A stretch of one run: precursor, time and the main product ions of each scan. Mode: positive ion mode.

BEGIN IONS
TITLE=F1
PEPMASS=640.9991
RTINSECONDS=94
102.972 44
182.016 35
185.951 31
325.027 28
335.026 36
381.192 28
404.863 28
435.989 44
494.596 31
497.987 43
499.996 32
512.197 39
533.945 26
540.018 42
552.892 29
601.730 30
602.007 100
603.027 36
END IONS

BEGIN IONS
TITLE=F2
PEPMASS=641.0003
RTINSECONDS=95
243.908 15
272.917 15
272.941 15
349.001 24
369.915 22
377.958 15
464.710 23
488.458 15
506.284 17
517.979 17
554.875 21
578.995 22
583.019 22
602.019 47
604.923 19
636.804 24
637.958 26
641.006 100
END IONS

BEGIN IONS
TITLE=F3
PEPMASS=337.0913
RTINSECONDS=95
81.058 39
89.056 55
97.065 45
190.962 39
210.045 76
214.910 51
237.972 37
242.987 35
257.893 59
259.057 47
282.032 35
292.974 39
312.853 31
331.212 100
END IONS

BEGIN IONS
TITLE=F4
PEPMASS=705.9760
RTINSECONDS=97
84.919 7
288.856 6
311.185 6
336.011 5
442.877 7
481.984 9
510.886 6
512.897 6
541.201 5
553.580 6
602.044 7
622.025 12
641.459 6
644.012 100
644.991 10
645.016 12
646.013 16
705.985 33
END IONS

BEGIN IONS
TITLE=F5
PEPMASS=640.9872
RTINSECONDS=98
296.884 35
303.966 52
313.947 35
337.693 42
345.033 58
371.978 40
395.982 35
396.739 37
458.884 35
518.409 63
522.944 44
533.554 48
538.423 37
561.998 45
588.407 58
602.026 100
604.014 42
620.625 60
END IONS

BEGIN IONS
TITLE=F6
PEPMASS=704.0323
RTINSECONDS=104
203.062 5
300.077 5
331.963 5
334.938 5
447.953 5
459.563 7
524.991 5
543.537 4
561.884 6
602.020 7
603.153 5
631.973 7
643.912 11
644.011 100
645.016 22
648.772 5
650.510 5
660.715 6
END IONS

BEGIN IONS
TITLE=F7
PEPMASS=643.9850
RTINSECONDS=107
331.215 17
341.252 18
414.846 15
469.058 14
480.148 15
511.916 14
514.104 15
519.157 14
533.618 15
540.034 21
565.900 18
602.018 45
620.032 16
621.958 17
640.998 100
641.501 42
641.943 19
641.991 14
END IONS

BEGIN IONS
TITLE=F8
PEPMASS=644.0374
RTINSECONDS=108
136.915 11
378.675 12
393.791 10
435.051 15
449.040 10
450.068 13
477.988 10
501.996 19
511.796 10
562.042 12
592.869 11
597.381 10
602.030 18
603.030 17
624.275 10
641.007 100
641.324 11
641.504 53
END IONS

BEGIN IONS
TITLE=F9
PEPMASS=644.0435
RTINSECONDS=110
83.014 25
331.957 25
388.979 34
392.878 32
409.942 27
477.960 25
496.140 25
501.184 24
541.350 25
568.831 43
572.314 42
582.019 47
602.022 100
610.498 28
613.046 25
624.198 46
640.991 42
641.011 51
END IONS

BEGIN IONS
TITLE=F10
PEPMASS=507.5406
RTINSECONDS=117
135.045 9
163.038 100
164.049 8
187.070 7
207.980 9
213.004 8
232.923 7
249.027 7
290.096 7
298.914 8
303.038 7
378.213 8
400.108 7
401.983 7
429.041 7
442.114 8
446.047 7
451.103 7
END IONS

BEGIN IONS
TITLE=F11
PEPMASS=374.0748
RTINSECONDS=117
122.140 9
124.990 8
145.031 9
145.074 8
163.039 100
163.989 10
186.080 9
195.007 9
206.936 8
245.019 10
249.026 9
253.022 8
261.054 8
273.020 13
279.028 9
328.994 15
333.415 10
349.016 8
END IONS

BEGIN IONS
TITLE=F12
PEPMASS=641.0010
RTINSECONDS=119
123.997 23
154.942 28
292.979 20
368.799 26
370.844 23
382.048 20
404.406 18
431.498 19
443.503 18
455.997 18
467.854 23
492.162 21
515.008 20
539.125 26
563.992 21
602.022 61
638.266 20
641.001 100
END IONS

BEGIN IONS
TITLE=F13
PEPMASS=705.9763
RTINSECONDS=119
163.042 7
249.005 10
260.795 6
273.015 8
337.286 7
428.045 8
432.813 7
473.800 6
515.913 6
527.172 8
538.001 7
570.631 7
622.038 9
643.840 8
643.940 10
644.017 100
645.002 16
648.881 12
END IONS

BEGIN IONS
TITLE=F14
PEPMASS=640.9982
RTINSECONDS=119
183.952 38
252.038 21
292.097 26
335.939 24
346.806 25
346.945 21
353.008 22
393.971 21
412.878 22
459.524 19
462.992 19
495.868 26
515.432 25
544.533 26
564.204 20
582.000 23
602.020 100
640.996 48
END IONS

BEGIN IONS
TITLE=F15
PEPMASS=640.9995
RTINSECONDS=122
138.059 23
171.981 26
254.942 19
318.380 19
325.068 29
378.020 20
413.823 20
443.367 30
466.655 36
481.691 21
531.182 22
540.015 44
562.016 19
601.755 36
602.014 64
623.048 20
635.174 24
641.007 100
END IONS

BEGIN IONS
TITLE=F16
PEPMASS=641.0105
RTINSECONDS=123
128.027 33
138.049 31
204.083 37
233.030 31
234.905 28
241.966 32
282.169 30
317.926 33
337.716 26
385.993 33
450.161 26
460.985 29
554.743 33
576.980 40
582.020 36
602.034 51
612.148 28
641.010 100
END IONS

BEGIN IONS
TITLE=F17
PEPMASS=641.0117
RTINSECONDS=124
185.048 14
260.854 16
264.733 12
321.161 20
360.897 12
387.914 21
418.892 12
436.330 12
449.026 16
504.020 15
511.865 13
538.021 12
556.006 12
563.106 14
582.015 12
602.019 67
608.715 13
641.008 100
END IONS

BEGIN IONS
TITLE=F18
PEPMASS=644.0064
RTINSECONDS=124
138.032 3
177.006 3
344.906 4
415.455 4
462.208 3
467.068 4
511.063 3
528.954 4
540.004 5
562.019 5
568.139 4
601.018 4
602.027 5
632.723 3
640.699 4
640.993 10
641.501 4
644.011 100
END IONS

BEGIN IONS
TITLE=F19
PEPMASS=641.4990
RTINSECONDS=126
259.962 27
276.970 25
292.094 29
296.741 24
317.934 47
354.867 23
360.669 29
371.964 24
393.969 42
435.972 23
519.710 35
520.002 25
540.013 29
541.954 23
561.539 30
582.009 47
602.028 100
641.508 41
END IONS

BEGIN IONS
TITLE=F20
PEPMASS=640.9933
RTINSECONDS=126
167.944 15
204.977 21
270.855 11
285.116 12
352.951 11
386.122 14
396.448 13
433.032 11
439.024 13
522.011 14
532.726 13
540.021 15
540.247 16
558.149 14
580.049 12
601.962 13
602.022 100
617.989 17
END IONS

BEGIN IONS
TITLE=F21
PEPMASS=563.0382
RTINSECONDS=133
138.051 4
167.087 4
213.989 3
257.040 4
271.028 15
293.014 100
294.022 15
295.014 3
297.010 5
311.027 8
345.975 3
362.999 3
363.020 5
462.791 4
500.940 3
507.696 4
512.487 4
532.770 3
END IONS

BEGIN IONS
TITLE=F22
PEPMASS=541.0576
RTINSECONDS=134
75.041 4
108.041 7
152.038 5
154.943 5
156.012 100
157.015 15
217.079 6
271.029 97
272.031 19
273.028 16
274.028 5
297.018 5
309.735 7
350.086 5
363.020 4
457.216 5
497.379 5
533.199 5
END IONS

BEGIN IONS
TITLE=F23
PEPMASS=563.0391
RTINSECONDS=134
271.036 6
292.967 3
293.014 100
294.011 17
295.007 11
363.010 5
END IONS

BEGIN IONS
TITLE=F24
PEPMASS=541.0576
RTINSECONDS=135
108.043 4
148.989 4
156.014 27
213.113 4
216.909 4
234.980 4
271.032 100
272.034 20
273.033 10
293.014 4
362.999 7
366.090 4
383.787 6
399.009 4
412.265 4
458.043 4
461.945 4
480.504 6
END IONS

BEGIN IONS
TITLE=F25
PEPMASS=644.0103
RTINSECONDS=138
127.089 3
249.044 4
319.991 3
334.050 3
363.391 3
376.967 3
390.893 3
466.963 3
493.074 3
562.592 3
602.022 8
622.040 4
641.003 17
641.243 3
641.503 3
641.993 4
642.270 3
644.011 100
END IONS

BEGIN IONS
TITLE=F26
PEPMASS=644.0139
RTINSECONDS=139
138.010 3
204.086 3
210.122 3
228.134 3
266.913 2
286.961 3
328.372 2
392.103 3
417.468 3
503.469 3
527.728 3
535.515 2
602.018 8
606.003 3
622.023 5
641.006 19
641.512 9
644.009 100
END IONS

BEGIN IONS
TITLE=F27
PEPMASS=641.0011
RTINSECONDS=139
98.063 13
145.050 14
167.943 14
266.075 14
298.937 15
319.209 14
331.939 13
375.962 13
390.266 17
464.992 13
515.953 14
521.113 13
544.626 14
553.163 16
564.605 16
602.012 47
623.043 27
641.008 100
END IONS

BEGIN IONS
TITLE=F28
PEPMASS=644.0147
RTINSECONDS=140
206.124 7
241.952 4
259.043 4
311.944 4
356.003 4
430.004 5
540.994 3
542.302 4
548.532 4
554.939 5
567.938 5
578.520 4
582.023 4
602.003 11
602.048 3
641.000 21
642.006 5
644.010 100
END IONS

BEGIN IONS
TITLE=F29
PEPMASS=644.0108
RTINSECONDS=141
204.975 3
248.077 4
306.901 3
313.994 3
385.403 3
412.925 3
463.069 3
512.982 3
562.094 3
578.709 3
586.088 3
589.520 3
603.017 4
640.928 4
641.000 19
641.507 10
642.017 5
644.008 100
END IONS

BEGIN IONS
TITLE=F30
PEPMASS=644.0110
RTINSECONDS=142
85.030 3
149.056 4
245.935 3
249.087 3
287.932 3
290.000 3
462.965 3
535.942 3
539.999 3
548.426 5
588.486 3
602.019 6
637.970 4
640.757 3
641.007 20
641.509 11
642.003 4
644.010 100
END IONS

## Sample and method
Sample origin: Homo sapiens
Instrument: impact
Study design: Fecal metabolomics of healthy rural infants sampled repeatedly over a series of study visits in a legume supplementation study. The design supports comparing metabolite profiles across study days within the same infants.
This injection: time: day 24; material: feces; clinical group: healthy; extract: ethanol-water (9:1); method: C18 reverse phase, ESI positive, Maxis Impact HD
Dataset: Malawi Legume Study
Keywords: Stool, metabolomics
Repository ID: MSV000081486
